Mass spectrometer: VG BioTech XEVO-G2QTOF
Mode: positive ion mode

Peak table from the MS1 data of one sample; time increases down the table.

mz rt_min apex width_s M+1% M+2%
488.277 6.71 4.7e2 4 - -
125.096 6.71 3.7e2 8 - -
219.171 6.71 2.9e2 5 - -
123.076 6.71 1.6e2 13 - -
594.282 6.73 1.3e2 11 - -
509.247 6.77 4.8e2 17 - -
145.047 6.77 3.1e2 7 - -
691.275 6.77 1.8e2 7 - -
249.061 6.79 8.5e2 9 - -
527.211 6.79 6.1e2 10 - -
454.260 6.79 6.0e2 10 - -
364.015 6.79 4.9e2 10 - -
533.312 6.79 4.1e2 5 - -
990.520 6.79 2.2e2 6 - -
109.028 6.79 2.2e2 7 - -
213.038 6.79 2.0e2 6 - -
502.277 6.81 3.7e2 9 - -
145.053 6.81 2.2e2 10 - -
119.085 6.81 2.2e2 12 - -
530.291 6.81 1.7e2 15 - -
417.241 6.83 6.8e2 5 - -
295.207 6.83 2.8e2 19 - -
293.194 6.85 3.6e2 8 - -
506.309 6.85 1.8e2 10 - -
309.186 6.85 1.3e2 10 - -
1013.513 6.89 7.9e2 10 - -
530.324 6.89 5.2e2 14 - -
107.085 6.89 4.9e2 15 - -
507.238 6.89 2.1e2 14 - -
498.227 6.89 2.0e2 9 - -
426.301 6.89 1.8e2 13 - -
1005.592 6.89 1.5e2 10 - -
247.148 6.92 7.3e2 7 - -
304.120 6.92 6.6e2 11 25 -
281.153 6.92 5.1e2 7 - -
303.187 6.92 4.7e2 9 - -
263.144 6.92 4.4e2 11 - -
95.085 6.92 2.1e2 14 - -
991.543 6.95 3.8e2 15 - -
634.331 6.95 3.5e2 12 - -
